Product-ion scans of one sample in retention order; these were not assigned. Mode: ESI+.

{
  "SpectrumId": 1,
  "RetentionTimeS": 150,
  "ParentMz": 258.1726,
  "mz": [70.073, 72.088, 83.068, 84.050, 86.103, 115.094, 116.076, 130.091, 138.097, 142.102, 155.123, 158.097, 170.064, 175.124, 182.133, 183.118, 198.935, 216.943, 217.944, 234.955, 236.951, 252.964],
  "ab": [124, 255, 149, 409, 498, 94, 257, 143, 310, 104, 236, 238, 321, 419, 207, 425, 248, 257, 87, 1000, 111, 190]
}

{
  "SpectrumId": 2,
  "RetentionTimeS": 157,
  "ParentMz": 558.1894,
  "mz": [125.077, 126.060, 138.060, 144.070, 168.071, 186.079, 204.092, 335.110, 354.099, 385.143, 445.162, 445.659, 448.144, 484.663, 498.173, 498.662, 507.666, 508.170, 508.672, 527.194, 549.185, 558.191],
  "ab": [136, 700, 348, 226, 160, 159, 203, 115, 113, 194, 325, 222, 137, 157, 188, 190, 396, 198, 110, 129, 141, 1000]
}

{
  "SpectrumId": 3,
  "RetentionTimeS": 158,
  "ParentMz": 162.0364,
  "mz": [77.046, 79.060, 89.044, 90.049, 91.059, 92.056, 105.051, 106.071, 107.055, 115.045, 116.055, 117.061, 119.024, 128.030, 133.057, 134.065, 135.069, 144.050, 145.056, 146.066, 148.010, 148.045],
  "ab": [22, 27, 364, 26, 49, 33, 27, 93, 100, 29, 1000, 149, 25, 41, 108, 347, 41, 524, 101, 45, 41, 49]
}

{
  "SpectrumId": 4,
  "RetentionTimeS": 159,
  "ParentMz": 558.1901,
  "mz": [126.060, 136.081, 138.061, 162.059, 163.062, 166.090, 190.055, 204.088, 208.066, 244.170, 264.021, 273.027, 282.032, 352.087, 353.093, 359.044, 445.165, 445.660, 498.165, 507.667, 509.023, 558.195],
  "ab": [197, 77, 158, 1000, 67, 125, 200, 78, 290, 73, 199, 266, 272, 149, 76, 162, 158, 81, 80, 136, 159, 262]
}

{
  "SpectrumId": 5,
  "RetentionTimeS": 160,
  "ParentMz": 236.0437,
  "mz": [116.054, 133.058, 134.065, 144.049, 146.066, 148.045, 161.050, 162.060, 163.063, 174.027, 190.023, 190.054, 192.037, 200.006, 202.021, 208.009, 208.031, 210.049, 218.015, 220.032, 228.057, 233.988],
  "ab": [75, 32, 150, 207, 62, 48, 41, 1000, 74, 44, 32, 55, 70, 35, 183, 41, 40, 120, 64, 157, 55, 40]
}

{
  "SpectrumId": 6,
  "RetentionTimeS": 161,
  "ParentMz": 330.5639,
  "mz": [134.065, 144.050, 162.060, 163.063, 174.027, 190.054, 192.038, 202.022, 208.065, 210.048, 218.017, 220.032, 228.057, 236.028, 238.043, 246.012, 254.038, 256.052, 264.022, 282.032, 283.036, 300.042],
  "ab": [39, 55, 1000, 83, 33, 48, 56, 96, 39, 78, 28, 101, 44, 39, 137, 99, 57, 100, 215, 346, 39, 44]
}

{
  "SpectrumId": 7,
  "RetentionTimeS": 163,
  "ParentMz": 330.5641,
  "mz": [134.065, 144.049, 162.060, 163.063, 174.027, 190.054, 192.037, 202.022, 208.065, 210.048, 218.017, 220.032, 228.058, 236.028, 238.042, 246.011, 254.038, 256.052, 264.021, 282.032, 283.034, 300.043],
  "ab": [36, 57, 1000, 101, 32, 45, 56, 95, 34, 83, 21, 102, 41, 33, 119, 98, 59, 107, 196, 331, 33, 40]
}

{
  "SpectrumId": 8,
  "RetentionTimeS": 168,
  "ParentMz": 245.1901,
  "mz": [70.072, 84.086, 86.103, 123.122, 132.087, 134.064, 144.049, 155.124, 162.059, 163.060, 174.029, 175.124, 190.022, 192.037, 194.076, 202.021, 210.047, 218.018, 220.031, 228.056, 236.028, 238.040],
  "ab": [70, 133, 769, 183, 66, 78, 155, 136, 1000, 73, 78, 112, 93, 147, 67, 167, 198, 92, 205, 151, 129, 200]
}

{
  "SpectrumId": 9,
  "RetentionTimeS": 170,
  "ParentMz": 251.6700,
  "mz": [84.051, 84.087, 86.102, 107.053, 110.077, 120.088, 122.040, 130.069, 130.092, 137.065, 138.070, 147.116, 159.100, 162.060, 174.990, 179.073, 215.142, 216.943, 234.956, 235.953, 238.042, 249.165],
  "ab": [104, 155, 195, 50, 76, 89, 71, 49, 165, 1000, 65, 88, 53, 107, 57, 55, 77, 108, 316, 60, 59, 112]
}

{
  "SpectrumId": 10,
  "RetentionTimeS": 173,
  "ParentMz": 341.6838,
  "mz": [70.073, 84.088, 86.103, 110.077, 120.086, 130.087, 136.079, 147.116, 156.082, 159.081, 162.060, 166.067, 176.088, 177.059, 221.105, 249.104, 252.111, 253.097, 267.110, 294.186, 306.122, 324.134],
  "ab": [74, 78, 301, 1000, 71, 83, 76, 62, 81, 94, 606, 64, 69, 62, 99, 175, 134, 112, 76, 60, 166, 200]
}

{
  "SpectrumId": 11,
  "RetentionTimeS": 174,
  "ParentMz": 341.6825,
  "mz": [70.072, 84.085, 86.103, 110.077, 111.078, 120.085, 136.079, 137.068, 141.108, 147.117, 155.124, 159.083, 162.059, 177.061, 178.060, 200.144, 207.091, 221.109, 249.102, 267.111, 306.124, 324.132],
  "ab": [91, 80, 196, 1000, 66, 51, 131, 75, 95, 57, 57, 66, 367, 54, 53, 69, 71, 67, 112, 113, 109, 138]
}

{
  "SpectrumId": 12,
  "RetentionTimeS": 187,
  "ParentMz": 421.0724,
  "mz": [86.102, 110.077, 120.086, 136.080, 141.074, 146.064, 159.083, 161.098, 175.123, 204.035, 220.032, 230.018, 240.058, 248.025, 258.190, 266.037, 273.064, 275.216, 276.201, 321.221, 339.231, 340.235],
  "ab": [391, 194, 257, 593, 167, 257, 152, 191, 175, 140, 192, 261, 168, 625, 157, 888, 150, 310, 657, 454, 1000, 146]
}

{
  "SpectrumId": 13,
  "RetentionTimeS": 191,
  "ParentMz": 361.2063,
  "mz": [70.071, 72.088, 84.050, 86.102, 101.075, 110.076, 120.086, 121.089, 129.108, 130.092, 133.107, 136.081, 158.100, 175.125, 176.112, 177.106, 203.119, 205.099, 206.123, 209.145, 215.118, 221.132],
  "ab": [142, 164, 87, 253, 117, 220, 1000, 92, 149, 127, 82, 180, 258, 339, 164, 133, 82, 112, 223, 112, 167, 469]
}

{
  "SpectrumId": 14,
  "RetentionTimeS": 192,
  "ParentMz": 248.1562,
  "mz": [84.087, 91.060, 103.060, 104.067, 107.055, 112.118, 113.077, 119.055, 120.062, 129.144, 131.055, 155.122, 156.126, 179.089, 182.075, 197.100, 207.085, 210.071, 212.180, 225.095, 226.098, 229.207],
  "ab": [156, 86, 63, 52, 147, 220, 124, 75, 83, 44, 113, 592, 44, 60, 75, 52, 48, 138, 41, 1000, 141, 42]
}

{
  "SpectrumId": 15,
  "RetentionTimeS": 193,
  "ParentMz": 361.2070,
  "mz": [84.052, 84.088, 86.102, 107.056, 110.076, 116.075, 120.086, 136.080, 140.085, 141.106, 142.127, 149.064, 155.123, 158.099, 175.124, 176.109, 183.117, 200.141, 206.122, 207.126, 221.133, 255.149],
  "ab": [144, 121, 500, 163, 152, 111, 1000, 158, 128, 135, 134, 165, 156, 240, 259, 174, 136, 109, 938, 117, 193, 93]
}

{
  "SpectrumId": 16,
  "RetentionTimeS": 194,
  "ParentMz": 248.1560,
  "mz": [84.087, 91.060, 103.060, 104.067, 107.055, 112.117, 113.076, 119.055, 120.062, 129.144, 131.054, 155.123, 156.126, 179.089, 182.077, 197.100, 207.085, 210.071, 211.078, 225.095, 226.098, 229.207],
  "ab": [125, 92, 67, 58, 153, 228, 106, 84, 97, 46, 117, 596, 45, 71, 73, 58, 71, 155, 54, 1000, 144, 57]
}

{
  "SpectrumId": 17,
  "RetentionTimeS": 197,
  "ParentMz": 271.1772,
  "mz": [84.087, 107.054, 108.057, 112.117, 113.076, 119.055, 121.070, 129.143, 134.077, 135.049, 148.056, 149.064, 150.072, 151.078, 155.122, 163.080, 165.096, 191.075, 192.077, 206.121, 223.034, 241.041],
  "ab": [188, 1000, 57, 343, 95, 48, 122, 77, 50, 195, 64, 61, 504, 85, 495, 200, 205, 455, 48, 114, 63, 56]
}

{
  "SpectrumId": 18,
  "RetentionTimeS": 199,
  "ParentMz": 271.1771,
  "mz": [84.087, 105.048, 105.076, 107.055, 108.058, 112.117, 113.076, 119.055, 121.070, 129.143, 134.078, 135.049, 148.057, 149.063, 150.072, 151.079, 155.123, 163.081, 165.096, 191.075, 192.080, 206.122],
  "ab": [208, 48, 50, 1000, 110, 437, 122, 53, 103, 92, 67, 229, 86, 48, 508, 81, 587, 282, 193, 465, 55, 115]
}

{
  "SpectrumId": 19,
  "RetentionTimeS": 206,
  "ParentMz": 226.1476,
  "mz": [67.061, 79.060, 81.077, 91.059, 93.076, 95.091, 108.049, 109.106, 110.110, 112.079, 120.959, 123.123, 138.969, 156.980, 164.019, 165.029, 167.075, 168.080, 174.990, 180.142, 184.975, 224.039],
  "ab": [157, 65, 195, 75, 51, 53, 68, 1000, 49, 77, 53, 88, 79, 125, 49, 170, 155, 52, 239, 54, 212, 54]
}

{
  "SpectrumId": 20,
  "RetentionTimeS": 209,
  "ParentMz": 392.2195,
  "mz": [84.086, 86.103, 98.102, 110.078, 120.086, 130.068, 136.075, 147.119, 155.122, 166.074, 171.154, 175.122, 177.059, 178.061, 183.117, 199.148, 200.147, 201.132, 235.122, 319.176, 320.180, 390.200],
  "ab": [70, 181, 350, 106, 212, 75, 82, 148, 145, 70, 201, 72, 88, 63, 98, 537, 86, 110, 95, 1000, 157, 59]
}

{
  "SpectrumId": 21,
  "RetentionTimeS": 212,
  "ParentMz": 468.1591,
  "mz": [86.102, 107.054, 110.077, 120.086, 136.079, 137.066, 147.050, 149.065, 157.139, 159.096, 177.059, 206.122, 235.144, 236.132, 249.104, 250.147, 277.195, 307.205, 324.231, 410.117, 455.256, 468.159],
  "ab": [28, 17, 24, 42, 32, 49, 36, 21, 18, 18, 25, 213, 17, 89, 20, 21, 19, 35, 26, 32, 103, 1000]
}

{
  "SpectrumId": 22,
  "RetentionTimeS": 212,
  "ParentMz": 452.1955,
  "mz": [86.103, 120.085, 156.083, 157.995, 159.117, 175.121, 180.108, 187.111, 188.039, 197.133, 201.125, 206.121, 215.130, 229.160, 239.180, 240.183, 260.059, 273.170, 299.187, 300.190, 427.202, 452.194],
  "ab": [260, 469, 129, 126, 569, 134, 219, 148, 267, 131, 125, 294, 206, 181, 855, 143, 182, 307, 804, 151, 152, 1000]
}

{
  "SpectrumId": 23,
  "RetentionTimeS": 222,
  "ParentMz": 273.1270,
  "mz": [84.087, 85.090, 86.102, 107.054, 119.090, 120.085, 121.105, 130.070, 131.090, 134.062, 147.119, 156.085, 157.105, 162.059, 164.062, 168.088, 184.073, 216.948, 228.110, 234.954, 235.961, 273.125],
  "ab": [245, 80, 64, 101, 86, 97, 85, 137, 78, 77, 66, 83, 68, 1000, 67, 74, 67, 90, 71, 518, 73, 256]
}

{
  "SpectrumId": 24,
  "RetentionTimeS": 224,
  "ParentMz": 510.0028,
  "mz": [86.102, 120.086, 130.091, 136.083, 159.091, 180.106, 185.171, 197.134, 199.186, 213.165, 215.145, 227.179, 273.170, 331.213, 332.217, 345.193, 346.196, 435.223, 436.222, 507.243, 508.247, 508.302],
  "ab": [242, 205, 111, 150, 91, 135, 176, 91, 169, 86, 93, 222, 113, 423, 93, 546, 93, 459, 117, 1000, 376, 104]
}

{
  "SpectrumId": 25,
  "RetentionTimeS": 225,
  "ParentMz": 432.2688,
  "mz": [72.087, 84.086, 86.102, 120.087, 129.108, 130.091, 136.081, 137.085, 147.118, 159.097, 187.112, 199.185, 215.108, 228.067, 249.163, 251.108, 260.201, 273.130, 279.101, 280.102, 328.190, 378.168],
  "ab": [128, 121, 532, 120, 188, 218, 1000, 109, 297, 196, 353, 103, 231, 117, 134, 194, 115, 107, 470, 98, 118, 220]
}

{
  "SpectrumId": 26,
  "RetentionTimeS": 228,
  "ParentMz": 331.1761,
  "mz": [107.090, 109.108, 110.074, 133.106, 145.108, 157.104, 159.122, 171.120, 195.121, 211.152, 213.169, 241.199, 251.183, 259.155, 259.211, 260.160, 269.194, 287.204, 311.118, 315.202, 329.125, 331.176],
  "ab": [34, 43, 39, 46, 47, 38, 38, 39, 53, 50, 45, 80, 104, 970, 54, 84, 134, 72, 45, 33, 34, 1000]
}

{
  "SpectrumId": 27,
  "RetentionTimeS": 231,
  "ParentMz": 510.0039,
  "mz": [86.102, 120.086, 136.082, 143.088, 180.106, 188.040, 215.130, 228.052, 231.069, 260.061, 273.172, 277.123, 286.074, 328.122, 331.211, 333.132, 353.104, 357.227, 358.233, 376.142, 434.183, 452.177],
  "ab": [151, 425, 207, 137, 204, 255, 290, 199, 294, 230, 440, 172, 705, 437, 382, 185, 135, 1000, 297, 234, 186, 177]
}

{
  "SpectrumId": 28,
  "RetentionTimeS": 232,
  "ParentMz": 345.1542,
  "mz": [86.103, 105.078, 110.075, 116.076, 117.076, 120.088, 135.119, 145.108, 147.122, 167.090, 207.076, 215.135, 241.086, 273.134, 274.137, 287.149, 299.108, 301.159, 309.093, 327.099, 328.171, 345.154],
  "ab": [71, 81, 56, 53, 85, 78, 58, 51, 54, 50, 52, 81, 53, 885, 112, 109, 100, 51, 71, 106, 58, 1000]
}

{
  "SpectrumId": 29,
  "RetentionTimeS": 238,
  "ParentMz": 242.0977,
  "mz": [94.047, 113.088, 122.042, 137.065, 138.068, 150.073, 160.997, 162.000, 174.049, 179.006, 180.011, 187.080, 197.016, 198.023, 205.090, 210.023, 211.031, 211.079, 215.027, 229.091, 238.019, 242.099],
  "ab": [50, 35, 191, 1000, 73, 85, 309, 48, 31, 337, 45, 71, 316, 42, 40, 44, 44, 80, 215, 108, 54, 40]
}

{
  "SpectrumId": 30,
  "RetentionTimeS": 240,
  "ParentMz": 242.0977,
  "mz": [94.046, 107.054, 110.077, 122.041, 137.065, 138.070, 150.072, 160.996, 172.093, 179.007, 187.081, 188.068, 193.021, 193.069, 197.017, 198.022, 205.093, 211.032, 211.080, 214.075, 215.025, 229.093],
  "ab": [58, 58, 42, 208, 1000, 59, 89, 340, 45, 351, 55, 40, 56, 50, 359, 45, 43, 73, 64, 37, 206, 93]
}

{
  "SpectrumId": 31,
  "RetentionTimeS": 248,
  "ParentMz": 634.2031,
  "mz": [518.226, 522.248, 534.221, 535.224, 536.237, 537.240, 538.238, 552.233, 554.245, 555.251],
  "ab": [37, 32, 185, 51, 1000, 331, 83, 28, 70, 21]
}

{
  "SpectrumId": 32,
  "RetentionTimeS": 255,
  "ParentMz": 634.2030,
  "mz": [500.214, 518.229, 520.273, 522.249, 534.220, 536.236, 537.240, 538.236, 554.248, 555.251],
  "ab": [21, 40, 25, 39, 46, 1000, 311, 81, 101, 30]
}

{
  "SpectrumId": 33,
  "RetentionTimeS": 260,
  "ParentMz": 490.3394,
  "mz": [85.034, 86.101, 95.089, 109.105, 120.087, 121.106, 133.105, 144.108, 149.102, 184.078, 185.170, 213.164, 233.171, 247.210, 261.165, 265.219, 275.204, 279.175, 293.215, 294.216, 488.312, 490.340],
  "ab": [130, 89, 38, 83, 178, 42, 50, 41, 58, 42, 118, 54, 56, 40, 39, 81, 93, 39, 239, 40, 39, 1000]
}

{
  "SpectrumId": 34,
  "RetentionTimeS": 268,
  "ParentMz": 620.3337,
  "mz": [148.008, 206.122, 250.113, 277.195, 373.179, 395.259, 396.261, 454.273, 455.277, 466.235, 467.244, 472.282, 473.288, 484.251, 485.258, 502.261, 503.260, 520.271, 521.273, 522.254, 538.277, 620.332],
  "ab": [820, 654, 208, 358, 197, 582, 158, 422, 148, 276, 146, 375, 157, 960, 306, 975, 309, 1000, 313, 195, 217, 151]
}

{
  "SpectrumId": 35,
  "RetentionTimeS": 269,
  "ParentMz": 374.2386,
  "mz": [81.076, 93.075, 95.091, 107.091, 109.106, 119.091, 121.105, 123.122, 131.091, 133.107, 135.122, 145.106, 147.120, 149.137, 159.121, 161.137, 173.137, 261.226, 279.235, 295.211, 313.222, 374.240],
  "ab": [818, 415, 1000, 397, 633, 331, 461, 322, 191, 345, 544, 280, 561, 226, 298, 462, 192, 513, 611, 364, 588, 273]
}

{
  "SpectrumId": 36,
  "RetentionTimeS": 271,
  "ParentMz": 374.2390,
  "mz": [81.076, 93.076, 95.091, 107.090, 109.107, 119.090, 121.106, 123.085, 123.122, 131.090, 133.107, 135.122, 137.136, 145.106, 147.122, 149.138, 159.121, 161.137, 261.226, 279.236, 295.215, 313.221],
  "ab": [609, 315, 1000, 558, 683, 258, 518, 167, 221, 190, 417, 286, 174, 291, 417, 200, 204, 345, 407, 473, 195, 353]
}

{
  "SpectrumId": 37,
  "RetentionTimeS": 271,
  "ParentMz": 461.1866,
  "mz": [84.050, 120.086, 130.054, 137.065, 147.121, 148.065, 277.220, 286.186, 304.194, 307.099, 323.098, 323.129, 325.110, 364.144, 372.154, 373.152, 384.155, 384.655, 393.159, 393.665, 438.677, 461.187],
  "ab": [101, 70, 280, 106, 77, 222, 65, 59, 60, 73, 74, 65, 56, 167, 120, 139, 68, 105, 91, 75, 55, 1000]
}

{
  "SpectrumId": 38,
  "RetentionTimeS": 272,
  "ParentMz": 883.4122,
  "mz": [137.064, 250.147, 267.175, 291.069, 298.108, 315.138, 323.095, 324.097, 420.142, 422.164, 423.167, 437.173, 439.188, 440.191, 493.198, 589.255, 590.263, 615.235, 617.251, 618.255, 619.258, 883.414],
  "ab": [49, 120, 66, 39, 40, 179, 669, 161, 41, 177, 49, 82, 565, 151, 93, 195, 67, 111, 1000, 410, 73, 92]
}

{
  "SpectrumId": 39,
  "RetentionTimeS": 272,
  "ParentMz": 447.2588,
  "mz": [95.054, 107.091, 110.078, 133.105, 134.032, 137.065, 145.104, 147.122, 151.116, 156.081, 173.136, 213.168, 253.197, 351.186, 369.197, 375.239, 376.242, 395.293, 404.293, 406.307, 445.261, 447.260],
  "ab": [39, 46, 107, 42, 43, 89, 38, 39, 56, 56, 53, 36, 46, 45, 52, 1000, 280, 39, 51, 44, 102, 970]
}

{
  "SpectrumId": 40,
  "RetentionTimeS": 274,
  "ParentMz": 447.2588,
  "mz": [95.091, 110.077, 121.107, 124.079, 133.106, 136.068, 145.107, 150.060, 156.083, 253.192, 255.214, 293.215, 317.197, 333.175, 351.187, 369.199, 375.238, 376.241, 377.245, 445.212, 445.259, 447.259],
  "ab": [37, 32, 34, 22, 21, 36, 22, 22, 31, 25, 26, 21, 24, 23, 47, 37, 1000, 251, 25, 24, 50, 878]
}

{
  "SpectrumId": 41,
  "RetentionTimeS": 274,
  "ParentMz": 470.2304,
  "mz": [109.106, 110.077, 119.092, 133.106, 137.065, 139.055, 147.121, 156.083, 159.124, 171.121, 177.100, 226.169, 333.174, 345.148, 346.151, 347.153, 351.187, 369.195, 422.304, 467.296, 468.248, 468.308],
  "ab": [38, 76, 37, 39, 54, 42, 53, 76, 55, 36, 47, 43, 52, 1000, 188, 61, 90, 74, 79, 41, 36, 217]
}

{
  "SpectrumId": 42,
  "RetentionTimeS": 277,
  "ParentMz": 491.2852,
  "mz": [119.091, 120.086, 121.106, 149.101, 177.058, 209.136, 227.145, 229.081, 233.169, 247.087, 333.178, 351.189, 361.220, 369.196, 419.264, 420.267, 421.271, 465.251, 488.284, 489.319, 491.283],
  "ab": [20, 27, 15, 29, 16, 17, 15, 16, 34, 16, 19, 41, 15, 47, 725, 158, 22, 25, 19, 45, 1000]
}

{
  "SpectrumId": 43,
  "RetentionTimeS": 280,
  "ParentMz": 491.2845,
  "mz": [137.063, 147.122, 149.099, 180.106, 258.187, 287.166, 349.169, 351.187, 367.133, 368.138, 369.184, 387.186, 405.197, 419.264, 420.267, 423.207, 469.216, 487.225, 488.302, 489.245, 489.311, 491.285],
  "ab": [40, 38, 38, 38, 48, 48, 41, 90, 117, 67, 52, 115, 99, 563, 145, 74, 71, 47, 44, 38, 48, 1000]
}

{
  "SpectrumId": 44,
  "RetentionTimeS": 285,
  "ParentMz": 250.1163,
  "mz": [91.060, 107.091, 109.057, 119.091, 134.050, 152.062, 165.028, 182.054, 183.058, 194.054],
  "ab": [45, 48, 48, 40, 537, 81, 137, 1000, 71, 49]
}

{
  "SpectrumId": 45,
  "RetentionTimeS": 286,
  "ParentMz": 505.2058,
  "mz": [121.105, 133.105, 145.105, 149.137, 159.122, 161.137, 173.137, 199.026, 245.160, 265.218, 275.203, 293.216, 329.175, 330.179, 355.266, 356.270, 371.262, 373.276, 411.255, 503.270, 503.297, 505.205],
  "ab": [53, 96, 96, 50, 56, 56, 47, 58, 74, 49, 71, 177, 772, 146, 1000, 185, 56, 301, 95, 57, 70, 308]
}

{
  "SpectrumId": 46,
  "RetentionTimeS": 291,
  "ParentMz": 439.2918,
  "mz": [85.034, 103.082, 123.049, 131.075, 132.083, 137.065, 145.106, 151.080, 157.105, 163.082, 173.137, 177.062, 249.192, 250.148, 254.206, 267.173, 277.185, 308.070, 351.090, 353.254, 382.324, 439.288],
  "ab": [246, 243, 473, 1000, 83, 847, 144, 81, 78, 83, 103, 110, 131, 89, 86, 89, 298, 288, 221, 109, 135, 117]
}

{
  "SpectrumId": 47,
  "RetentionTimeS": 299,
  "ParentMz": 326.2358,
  "mz": [81.076, 83.054, 86.103, 91.059, 93.074, 95.092, 105.075, 107.091, 117.075, 119.089, 121.106, 131.091, 132.108, 133.106, 135.084, 135.121, 149.138, 151.117, 159.122, 177.132, 225.134, 324.236],
  "ab": [68, 57, 368, 46, 85, 89, 75, 119, 72, 46, 44, 93, 395, 379, 63, 195, 122, 105, 131, 128, 95, 1000]
}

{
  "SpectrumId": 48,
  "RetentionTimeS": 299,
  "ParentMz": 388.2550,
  "mz": [81.076, 95.091, 105.076, 109.107, 119.091, 121.106, 131.090, 133.106, 135.122, 145.106, 147.121, 149.139, 159.122, 161.138, 173.137, 185.137, 195.143, 199.152, 213.168, 254.208, 337.256, 355.267],
  "ab": [144, 163, 121, 236, 148, 200, 142, 228, 200, 216, 323, 184, 577, 340, 183, 122, 147, 184, 170, 124, 136, 1000]
}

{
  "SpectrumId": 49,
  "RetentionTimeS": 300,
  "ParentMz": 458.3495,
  "mz": [85.035, 107.092, 109.107, 121.106, 131.076, 135.121, 144.108, 147.122, 149.101, 159.122, 279.237, 353.200, 355.265, 356.268, 371.213, 387.236, 389.254, 390.257, 429.236, 431.268, 447.244, 458.352],
  "ab": [150, 76, 105, 83, 97, 95, 90, 112, 217, 101, 75, 102, 224, 74, 76, 99, 1000, 107, 74, 131, 117, 638]
}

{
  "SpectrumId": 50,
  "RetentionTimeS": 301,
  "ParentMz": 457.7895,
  "mz": [85.035, 105.074, 121.106, 131.075, 133.106, 135.121, 147.121, 149.101, 159.122, 161.138, 173.136, 279.236, 355.267, 356.271, 389.254, 390.260, 409.185, 413.244, 429.239, 431.264, 447.247, 449.280],
  "ab": [122, 63, 109, 90, 60, 89, 67, 163, 99, 100, 60, 72, 191, 73, 1000, 94, 80, 77, 128, 149, 100, 94]
}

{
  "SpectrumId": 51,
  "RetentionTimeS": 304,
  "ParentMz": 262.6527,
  "mz": [93.076, 105.075, 119.091, 131.092, 133.106, 143.090, 145.108, 159.123, 167.077, 173.094, 182.102, 191.105, 195.111, 196.110, 199.069, 205.110, 214.116, 215.123, 223.121, 232.126, 241.132, 253.198],
  "ab": [168, 173, 142, 133, 172, 137, 138, 180, 132, 228, 220, 199, 135, 138, 220, 200, 448, 195, 1000, 354, 157, 134]
}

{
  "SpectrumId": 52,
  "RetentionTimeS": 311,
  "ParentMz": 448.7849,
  "mz": [95.092, 107.091, 133.106, 135.122, 145.107, 147.122, 159.122, 161.138, 173.136, 195.141, 337.257, 355.267, 356.268, 373.276, 411.223, 429.233, 430.236, 437.276, 445.229, 446.279, 446.785, 447.244],
  "ab": [32, 32, 43, 45, 40, 38, 109, 52, 34, 50, 44, 242, 65, 57, 72, 384, 104, 53, 32, 83, 41, 1000]
}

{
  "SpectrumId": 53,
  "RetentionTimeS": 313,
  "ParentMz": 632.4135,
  "mz": [159.121, 165.095, 337.254, 353.249, 355.267, 356.270, 371.259, 373.276, 410.260, 411.222, 429.234, 437.277, 445.229, 446.282, 447.244, 448.246, 463.240, 465.254, 466.259, 483.265, 536.236, 632.415],
  "ab": [55, 36, 61, 45, 368, 116, 45, 144, 46, 37, 118, 45, 46, 42, 373, 103, 52, 137, 46, 39, 50, 1000]
}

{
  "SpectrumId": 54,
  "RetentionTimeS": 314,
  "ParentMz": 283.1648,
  "mz": [81.077, 95.091, 105.075, 119.091, 133.106, 143.059, 145.107, 147.122, 157.105, 159.121, 161.136, 187.108, 196.098, 197.114, 200.117, 203.105, 206.118, 215.124, 224.129, 233.134, 269.109, 271.124],
  "ab": [95, 181, 85, 118, 92, 91, 121, 97, 84, 221, 85, 130, 130, 143, 141, 107, 426, 779, 1000, 234, 86, 122]
}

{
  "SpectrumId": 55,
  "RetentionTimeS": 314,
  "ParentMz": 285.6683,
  "mz": [95.091, 98.981, 107.091, 119.090, 133.106, 145.105, 147.122, 159.121, 161.138, 187.093, 187.110, 196.099, 197.113, 200.118, 203.105, 206.118, 215.123, 224.129, 233.134, 251.099, 269.111, 271.124],
  "ab": [134, 92, 93, 103, 87, 98, 97, 161, 94, 94, 96, 156, 154, 141, 79, 440, 731, 1000, 270, 92, 87, 97]
}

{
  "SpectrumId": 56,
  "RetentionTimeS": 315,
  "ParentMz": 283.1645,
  "mz": [95.091, 98.981, 105.075, 107.090, 119.091, 131.090, 145.106, 147.121, 159.121, 161.137, 187.094, 187.108, 191.111, 196.099, 197.112, 200.119, 203.105, 206.118, 215.124, 224.129, 233.133, 251.099],
  "ab": [132, 130, 197, 135, 112, 105, 110, 132, 225, 105, 156, 161, 113, 187, 127, 173, 157, 437, 894, 1000, 330, 109]
}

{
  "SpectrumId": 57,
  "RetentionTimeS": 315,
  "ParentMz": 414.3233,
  "mz": [85.034, 95.092, 107.089, 109.106, 119.091, 121.106, 133.105, 135.121, 144.106, 145.106, 147.120, 149.138, 151.116, 157.108, 159.122, 161.137, 175.152, 199.151, 203.147, 221.149, 283.110, 414.322],
  "ab": [680, 99, 90, 75, 106, 91, 70, 54, 165, 95, 113, 57, 66, 76, 76, 137, 58, 50, 60, 57, 50, 1000]
}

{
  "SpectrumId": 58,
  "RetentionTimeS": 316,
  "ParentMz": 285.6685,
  "mz": [81.076, 95.091, 98.981, 105.075, 107.091, 119.090, 133.106, 145.105, 147.122, 159.120, 161.137, 187.111, 196.098, 197.113, 200.118, 203.106, 206.118, 215.124, 224.128, 233.134, 269.109, 271.124],
  "ab": [91, 99, 81, 93, 128, 80, 101, 123, 96, 116, 100, 104, 137, 135, 172, 81, 451, 837, 1000, 273, 98, 95]
}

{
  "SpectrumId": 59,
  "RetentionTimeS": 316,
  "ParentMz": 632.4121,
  "mz": [159.121, 337.255, 353.250, 355.265, 356.266, 371.260, 373.274, 410.261, 427.261, 429.235, 445.228, 446.228, 446.283, 447.243, 448.242, 463.235, 464.242, 465.254, 481.246, 536.236, 629.348, 632.412],
  "ab": [93, 128, 118, 615, 101, 138, 241, 65, 106, 146, 191, 86, 66, 387, 102, 335, 92, 195, 87, 229, 124, 1000]
}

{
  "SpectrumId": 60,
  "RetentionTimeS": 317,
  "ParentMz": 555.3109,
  "mz": [85.034, 91.060, 105.075, 119.091, 122.032, 130.055, 130.091, 133.107, 144.107, 147.121, 160.048, 164.042, 183.069, 189.168, 203.182, 243.149, 333.209, 334.211, 394.298, 426.270, 553.300, 555.311],
  "ab": [94, 36, 42, 77, 57, 184, 48, 66, 106, 35, 31, 59, 30, 186, 38, 43, 128, 32, 29, 32, 64, 1000]
}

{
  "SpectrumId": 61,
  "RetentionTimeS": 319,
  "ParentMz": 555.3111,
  "mz": [85.034, 95.091, 105.075, 119.090, 122.032, 130.054, 130.091, 133.107, 144.107, 147.123, 164.043, 183.069, 189.169, 190.172, 203.182, 231.178, 333.210, 334.212, 394.299, 502.304, 553.294, 555.312],
  "ab": [139, 37, 58, 81, 87, 246, 66, 65, 174, 49, 52, 43, 150, 38, 46, 44, 218, 69, 47, 40, 156, 1000]
}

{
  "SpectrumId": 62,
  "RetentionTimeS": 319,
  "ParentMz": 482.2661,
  "mz": [86.103, 120.086, 132.086, 158.101, 160.081, 162.116, 169.138, 176.111, 177.115, 188.148, 245.169, 279.173, 289.195, 290.198, 317.182, 318.188, 335.192, 335.239, 336.196, 353.202, 353.251, 354.205],
  "ab": [183, 85, 80, 222, 115, 63, 176, 729, 149, 345, 181, 93, 648, 186, 385, 79, 1000, 100, 192, 538, 85, 91]
}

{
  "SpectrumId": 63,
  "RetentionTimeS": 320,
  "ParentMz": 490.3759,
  "mz": [85.034, 121.107, 128.075, 130.092, 135.122, 144.107, 149.100, 149.137, 219.215, 237.225, 255.171, 311.261, 339.257, 340.259, 429.237, 445.229, 447.243, 463.240, 465.255, 481.249, 488.360, 490.377],
  "ab": [265, 20, 23, 22, 27, 53, 21, 21, 28, 40, 37, 22, 122, 38, 19, 35, 30, 52, 45, 25, 18, 1000]
}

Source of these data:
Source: Mus musculus
Instrument: impact
Run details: treatment: uninfected control; infection phase: post; latitude and longitude as deposited: 32.84 N, 117.26 W; material: feces; time: day 21 post-infection; method: LC-MS C18 positive ESI, maXis Impact; health: healthy; extract: 50% methanol
Tags: Chagas, fecal, Trypanosoma cruzi
